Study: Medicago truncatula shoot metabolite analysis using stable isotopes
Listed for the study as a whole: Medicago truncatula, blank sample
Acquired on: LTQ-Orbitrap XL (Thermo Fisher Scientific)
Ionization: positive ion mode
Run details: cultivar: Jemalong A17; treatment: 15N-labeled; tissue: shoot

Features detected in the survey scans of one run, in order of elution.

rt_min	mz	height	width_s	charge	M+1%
7.21	265.092	3.7e5	7	-	-
7.21	295.118	3.5e5	6	-	-
7.21	207.113	3.5e5	6	-	-
7.21	361.054	3.3e5	7	-	-
7.21	356.119	3.1e5	7	-	-
7.21	228.171	3.1e5	6	-	-
7.21	247.084	3.0e5	6	-	-
7.21	670.099	3.0e5	6	-	-
7.21	217.068	2.8e5	8	-	-
7.21	251.066	2.8e5	7	-	-
7.21	154.066	2.8e5	4	-	-
7.21	284.098	2.6e5	8	-	-
7.21	148.072	2.5e5	4	-	-
7.21	624.235	2.4e5	6	-	-
7.21	102.091	2.3e5	7	-	-
7.21	294.121	2.3e5	4	-	-
7.21	209.074	2.3e5	4	-	-
7.21	341.121	2.2e5	6	-	-
7.21	167.093	2.1e5	6	-	-
7.21	313.113	2.1e5	8	-	-
7.21	177.040	2.0e5	6	-	-
7.21	105.055	2.0e5	7	-	-
7.21	189.076	2.0e5	4	-	-
7.21	343.106	1.8e5	4	-	-
7.21	374.166	1.8e5	8	-	-
7.21	127.039	1.8e5	10	-	-
7.21	176.069	1.7e5	4	-	-
7.21	221.092	1.7e5	6	-	-
7.21	181.053	1.7e5	4	-	-
7.21	150.078	1.6e5	4	-	-
7.21	250.069	1.5e5	10	-	-
7.21	153.069	1.4e5	4	-	-
7.21	239.089	1.4e5	8	-	-
7.21	157.042	1.4e5	4	-	-
7.21	267.073	1.4e5	4	-	-
7.21	175.060	1.4e5	7	-	-
7.21	151.097	1.4e5	8	-	-
7.21	200.127	1.4e5	7	-	-
7.21	249.072	1.3e5	8	-	-
7.21	231.003	1.2e5	4	-	-
7.21	189.089	1.2e5	26	-	-
7.21	683.144	1.2e5	4	-	-
7.21	204.087	1.1e5	10	-	-
7.21	188.618	1.1e5	8	-	-
7.21	124.039	1.1e5	6	-	-
7.23	269.123	5.8e5	8	-	-
7.23	286.150	5.5e5	7	-	-
7.23	274.190	5.2e5	7	-	-
7.23	221.118	5.1e5	6	-	-
7.23	112.087	4.4e5	4	-	-
7.23	175.073	4.3e5	6	-	-
7.23	277.181	4.2e5	6	-	-
7.23	147.090	4.1e5	6	-	-
7.23	115.078	3.5e5	8	-	-
7.23	345.080	3.2e5	7	-	-
7.23	353.156	2.9e5	6	-	-
7.23	107.070	2.5e5	8	-	-
7.23	291.105	2.5e5	7	-	-
7.23	328.161	1.8e5	6	-	-
7.23	131.095	1.6e5	7	-	-
7.23	197.048	1.6e5	7	-	-
7.23	170.034	1.5e5	13	-	-
7.23	354.153	1.5e5	6	-	-
7.23	667.170	1.5e5	7	-	-
7.23	287.105	1.4e5	4	-	-
7.23	307.079	1.3e5	7	-	-
7.23	151.099	1.2e5	6	-	-
7.23	305.084	1.2e5	7	-	-
7.23	284.142	1.1e5	4	-	-
7.23	238.092	1.1e5	8	-	-
7.25	189.124	3.9e5	6	-	-
7.25	290.184	2.9e5	7	-	-
7.25	310.075	2.7e5	11	-	-
7.25	292.178	2.7e5	6	-	-
7.25	309.576	2.5e5	11	1	20
7.25	181.066	2.4e5	8	-	-
7.25	345.131	1.8e5	8	-	-
7.25	190.121	1.7e5	6	-	-
7.25	441.174	1.7e5	7	-	-
7.25	349.116	1.5e5	7	-	-
7.25	291.181	1.3e5	6	-	-
7.25	237.045	1.1e5	7	-	-
7.25	618.145	1.1e5	11	-	-
7.25	347.186	1.1e5	13	-	-
7.28	134.058	5.2e5	28	-	-
7.28	323.029	2.3e5	15	-	-
7.28	343.173	2.3e5	8	-	-
7.28	162.018	2.1e5	9	-	-
7.28	387.200	1.7e5	7	-	-
7.28	431.190	1.4e5	7	-	-
7.30	195.088	6.6e5	29	-	-
7.30	417.210	4.5e5	7	1	17
7.30	416.213	1.6e5	7	-	-
7.30	306.998	1.5e5	12	-	-
7.30	619.142	1.2e5	15	-	-
7.30	343.137	1.2e5	7	-	-
7.32	355.173	2.1e5	9	-	-
7.32	461.200	2.0e5	7	-	-
7.32	152.071	1.2e5	7	-	-
7.37	391.285	4.5e5	677	-	-
7.37	371.316	1.2e5	1031	1	25
7.40	208.191	1.3e5	248	-	-
7.45	139.052	3.1e5	20	-	-
7.48	259.079	3.4e5	29	1	9
7.48	275.053	1.8e5	26	1	11
7.50	254.124	4.9e5	30	-	-
7.50	360.150	4.8e5	40	-	-
7.50	171.149	4.7e5	26	-	-
7.50	237.097	2.8e5	27	1	8
7.50	282.155	2.8e5	22	1	12
7.69	235.181	1.4e5	956	1	16
7.78	171.149	4.7e5	10	-	-
7.81	195.088	5.9e5	42	-	-
7.84	287.197	1.6e5	28	-	-
7.86	119.083	3.9e5	17	-	-
7.95	301.212	1.1e5	29	1	16
8.21	225.097	1.5e5	44	-	-
8.21	247.079	1.4e5	35	-	-
8.21	116.510	1.2e5	30	-	-
8.24	242.124	2.0e5	37	1	8
8.24	306.998	1.6e5	23	1	8
8.24	217.068	1.2e5	39	-	-
8.27	171.149	4.4e5	46	-	-
8.27	218.981	1.6e5	40	1	6
8.45	340.124	2.5e5	37	1	13
8.60	135.055	5.7e5	20	-	-
8.80	113.133	1.3e5	401	-	-
8.80	153.128	1.2e5	265	-	-
8.83	352.340	2.0e5	285	1	22
9.04	131.083	1.1e5	44	-	-
9.07	211.097	1.5e5	490	-	-
9.07	171.992	1.2e5	200	-	-
9.11	125.986	3.4e5	127	1	4
9.11	146.093	1.7e5	15	-	-
9.31	150.058	2.9e5	25	-	-
9.31	141.047	2.3e5	8	-	-
9.31	140.050	1.5e5	8	-	-
9.38	254.124	4.1e5	11	1	9
9.38	282.155	3.6e5	11	1	11
9.38	259.079	3.4e5	11	1	9
9.38	237.097	2.2e5	11	1	9
9.38	239.072	1.9e5	11	-	-
9.38	238.075	1.8e5	11	-	-
9.42	171.149	4.3e5	46	-	-
9.42	283.114	1.6e5	19	1	10
9.46	312.129	1.2e5	34	1	12
9.53	135.055	4.2e5	19	-	-
9.53	125.986	3.3e5	19	-	-
9.53	222.061	2.3e5	17	1	12
9.60	436.343	3.7e5	122	-	-
9.64	284.171	1.7e5	28	1	15
9.74	215.016	5.1e5	27	1	8
9.74	130.098	3.2e5	10	-	-
9.74	276.987	1.1e5	27	1	10
9.84	133.089	4.3e5	15	1	5
9.92	125.986	3.4e5	63	-	-
9.92	155.063	2.6e5	8	-	-
9.92	154.066	1.4e5	8	-	-
9.92	150.078	1.2e5	8	-	-
9.95	130.965	1.1e5	92	-	-
9.98	147.090	2.2e5	7	-	-
9.98	191.118	1.7e5	13	-	-
10.01	330.140	4.7e5	7	-	-
10.01	303.203	4.3e5	5	1	15
10.01	221.118	2.4e5	5	-	-
10.01	217.130	1.9e5	5	-	-
10.01	335.095	1.8e5	5	-	-
10.01	295.103	1.5e5	5	-	-
10.01	459.246	1.2e5	5	-	-
10.01	405.129	1.1e5	7	-	-
10.04	269.123	5.8e5	7	-	-
10.04	139.053	4.1e5	7	-	-
10.04	353.056	3.3e5	7	-	-
10.04	356.119	2.8e5	5	-	-
10.04	163.060	2.7e5	11	-	-
10.04	670.099	2.5e5	5	-	-
10.04	352.059	2.4e5	7	-	-
10.04	153.051	2.2e5	7	-	-
10.04	154.061	2.1e5	5	-	-
10.04	105.050	2.1e5	7	-	-
10.04	219.087	1.7e5	7	-	-
10.04	107.070	1.7e5	16	-	-
10.04	624.236	1.6e5	7	-	-
10.04	669.102	1.6e5	5	-	-
10.04	275.053	1.5e5	5	-	-
10.04	189.089	1.3e5	7	-	-
10.04	291.130	1.3e5	5	-	-
10.04	311.083	1.2e5	5	-	-
10.07	321.116	3.8e5	7	-	-
10.07	239.072	3.6e5	7	-	-
10.07	282.155	3.6e5	22	1	12
10.07	299.134	3.5e5	7	-	-
10.07	238.075	2.9e5	7	-	-
10.07	137.081	1.6e5	7	-	-
10.07	135.065	1.6e5	7	-	-
10.07	125.036	1.5e5	9	-	-
10.07	353.156	1.4e5	6	-	-
10.16	162.076	3.9e5	19	1	8
10.16	228.061	2.7e5	11	1	7
10.16	227.064	2.3e5	11	1	7
10.16	207.134	1.4e5	19	1	9
10.19	195.088	6.1e5	25	-	-
10.19	171.149	4.3e5	43	-	-
10.22	264.085	2.1e5	19	1	11
10.26	263.088	3.5e5	17	1	10
10.32	193.034	3.2e5	13	1	6
10.32	145.513	1.9e5	15	-	-
10.32	276.987	1.5e5	17	1	9
10.32	175.024	1.4e5	13	-	-
10.32	423.009	1.4e5	11	1	13
10.32	272.008	1.2e5	15	1	6
10.32	212.008	1.2e5	11	2	20
10.32	230.990	1.2e5	15	-	-
10.35	314.181	6.5e5	28	1	13
10.35	236.998	1.1e5	17	-	-
10.38	222.061	2.4e5	12	-	-
10.38	283.114	2.0e5	14	1	12
10.48	392.288	1.2e5	630	-	-
10.56	171.150	3.5e5	15	-	-
10.59	162.076	4.8e5	9	1	6
10.63	163.060	4.0e5	11	-	-
10.66	184.058	1.2e5	13	-	-
10.70	291.105	3.3e5	40	1	13
10.73	284.171	4.4e5	14	1	12
10.73	145.050	3.0e5	15	-	-
10.73	243.081	1.2e5	14	2	16
10.73	314.145	1.2e5	14	1	13
10.73	277.069	1.1e5	18	-	-
10.77	228.076	4.4e5	18	2	20
10.77	439.179	3.0e5	18	1	17
10.77	254.160	2.4e5	24	1	12
10.77	332.123	2.1e5	16	2	37
10.77	501.150	1.8e5	18	1	23
10.80	153.547	3.8e5	34	-	-
10.80	312.129	3.3e5	14	1	10
10.80	247.058	1.1e5	24	-	-
10.83	144.541	3.2e5	36	-	-
10.83	317.085	1.1e5	11	1	17
10.89	227.064	1.8e5	13	1	6
10.92	228.061	2.1e5	13	1	10
11.05	171.149	3.9e5	21	-	-
11.09	256.139	5.7e5	14	1	9
11.12	125.986	3.1e5	18	-	-
11.20	263.088	2.7e5	15	1	11
11.20	131.047	1.9e5	13	1	6
11.20	130.050	1.7e5	17	1	7
11.20	264.085	1.7e5	15	1	9
11.24	436.343	3.8e5	368	-	-
11.31	195.088	6.8e5	65	-	-
11.31	171.149	4.5e5	19	-	-
11.34	202.180	1.4e5	14	1	13
11.37	333.131	6.9e5	12	1	15
11.37	145.050	3.3e5	8	-	-
11.40	144.542	4.7e5	9	-	-
11.40	293.055	4.4e5	24	1	11
11.44	308.019	1.1e5	20	-	-
11.47	145.050	5.7e5	12	1	6
11.47	501.150	5.0e5	15	1	19
11.47	254.160	4.5e5	15	1	10
11.47	518.140	2.3e5	13	1	19
11.47	470.109	2.3e5	11	1	13
11.47	247.058	2.2e5	13	1	8
11.47	540.218	1.8e5	9	2	45
11.47	441.155	1.6e5	11	1	17
11.47	461.162	1.4e5	11	1	20
11.47	127.039	1.3e5	20	-	-
11.47	371.155	1.1e5	11	1	16
11.50	153.547	5.4e5	18	2	12
11.50	317.085	1.7e5	20	1	14
11.53	326.145	1.2e5	25	1	18
11.60	312.129	3.6e5	29	1	13
11.67	195.088	6.3e5	13	-	-
11.67	171.149	3.9e5	16	-	-
11.79	195.088	6.2e5	11	-	-
11.82	310.075	3.0e5	18	-	-
11.86	309.576	2.5e5	18	1	21
11.86	309.078	1.2e5	15	-	-
11.90	314.181	5.7e5	13	1	12
11.90	291.105	4.8e5	18	1	11
11.90	286.150	4.7e5	16	1	11
11.90	269.123	2.0e5	16	1	10
11.93	171.149	3.8e5	13	-	-
12.01	133.099	1.9e5	7	-	-
12.12	125.986	3.5e5	108	-	-
12.15	132.102	6.2e5	8	-	-
12.19	195.088	6.6e5	22	-	-
12.19	283.139	1.6e5	12	-	-
12.19	305.121	1.1e5	17	-	-
12.22	171.149	4.4e5	87	-	-
12.22	231.149	2.8e5	21	1	11
12.22	173.140	1.8e5	10	-	-
12.22	230.152	1.2e5	17	-	-
12.25	222.089	3.9e5	9	1	10
12.25	229.155	1.7e5	17	1	12
12.25	177.053	1.4e5	11	-	-
12.25	175.087	1.3e5	9	-	-
12.28	285.121	3.9e5	7	-	-
12.28	286.118	3.6e5	7	-	-
12.28	300.166	1.4e5	15	1	14
12.28	284.124	1.2e5	7	-	-
12.28	139.050	1.2e5	9	-	-
12.31	317.085	4.4e5	9	1	14
12.31	135.055	3.0e5	526	-	-
12.31	295.103	2.8e5	9	1	10
12.31	340.160	1.6e5	9	-	-
12.31	187.542	1.2e5	11	-	-
12.31	782.257	1.1e5	29	1	31
12.34	388.182	6.0e5	7	1	14
12.34	427.194	4.1e5	7	1	20
12.34	191.068	2.9e5	9	1	6
12.34	247.071	2.3e5	9	-	-
12.34	393.137	2.2e5	9	-	-
12.34	326.145	1.9e5	9	1	11
12.34	171.058	1.8e5	7	-	-
12.34	115.029	1.6e5	9	-	-
12.34	389.139	1.5e5	11	-	-
12.34	170.061	1.1e5	7	-	-
12.37	503.247	2.3e5	7	-	-
12.40	266.096	1.6e5	7	-	-
12.40	431.214	1.3e5	7	-	-
12.40	275.110	1.3e5	7	-	-
12.40	160.043	1.3e5	9	-	-
12.40	253.128	1.2e5	9	-	-
12.40	385.220	1.2e5	6	-	-
12.40	270.155	1.1e5	7	-	-
12.43	158.081	5.7e5	9	1	7
12.43	159.078	4.4e5	11	1	9
12.43	269.161	3.4e5	9	1	15
12.43	273.095	2.1e5	9	-	-
12.43	180.063	1.4e5	9	-	-
12.46	296.171	2.7e5	9	1	15
12.46	268.139	2.3e5	9	1	10
12.49	316.086	5.4e5	9	-	-
12.49	633.158	4.3e5	9	1	16
12.49	632.161	3.8e5	9	-	-
12.49	332.134	2.5e5	7	-	-
12.49	318.081	1.7e5	9	-	-
12.49	631.164	1.3e5	9	-	-
12.49	315.587	1.2e5	9	-	-
12.55	189.053	3.4e5	11	1	6
12.55	188.056	2.4e5	11	-	-
12.55	321.132	1.2e5	7	-	-
12.55	216.064	1.2e5	22	-	-
12.58	243.149	3.8e5	35	1	14
12.58	241.155	2.3e5	37	-	-
12.61	175.026	2.7e5	7	-	-
12.61	284.171	1.8e5	9	1	15
12.61	242.152	1.6e5	33	1	15
12.61	239.113	1.3e5	11	-	-
12.61	263.035	1.1e5	11	-	-
12.64	493.169	6.0e5	7	1	24
12.64	182.081	5.3e5	9	1	5
12.64	165.055	2.4e5	9	1	10
12.64	492.172	1.6e5	7	-	-
12.67	638.215	2.9e5	9	-	-
12.67	643.170	2.8e5	9	1	27
12.67	659.135	1.7e5	11	-	-
12.67	330.071	1.5e5	11	-	-
12.70	320.134	2.4e5	20	-	-
12.70	195.539	2.0e5	16	2	18
12.70	249.061	1.6e5	11	1	14
12.70	297.058	1.5e5	11	1	14
12.70	113.023	1.2e5	9	-	-
12.73	442.193	2.7e5	13	-	-
12.73	133.106	1.7e5	7	-	-
12.80	133.102	2.1e5	13	-	-
12.83	176.092	1.7e5	9	-	-
12.89	195.088	6.0e5	13	-	-
12.89	638.215	5.6e5	7	1	23
12.89	643.170	5.0e5	7	1	23
12.89	139.089	4.6e5	9	1	11
12.89	175.026	3.7e5	11	2	13
12.89	121.065	3.2e5	11	1	10
12.89	349.045	3.1e5	11	1	14
12.89	330.071	2.9e5	7	2	24
12.89	659.135	2.8e5	7	1	22
12.89	349.054	2.5e5	11	1	13
12.89	329.122	2.0e5	9	-	-
12.89	184.031	1.8e5	9	-	-
12.89	621.188	1.7e5	7	-	-
12.89	231.050	1.6e5	9	1	10
12.89	449.179	1.4e5	7	-	-
12.89	300.166	1.4e5	13	1	13
12.89	127.039	1.3e5	11	-	-
12.89	355.062	1.2e5	13	-	-
12.92	333.111	3.4e5	9	1	16
12.92	332.114	2.1e5	9	1	17
12.92	664.230	1.8e5	36	-	-
12.95	271.095	3.2e5	7	-	-
12.95	270.098	1.3e5	7	-	-
13.01	237.087	4.0e5	10	1	11
13.01	232.980	2.2e5	89	-	-
13.01	305.087	1.9e5	10	1	14
13.01	186.956	1.8e5	143	-	-
13.08	666.246	4.1e5	10	1	23
13.08	166.555	2.6e5	14	2	14
13.08	649.219	2.6e5	10	1	22
13.08	671.201	1.6e5	10	1	26
13.08	337.081	1.5e5	14	1	15
13.11	388.182	1.5e5	12	1	15
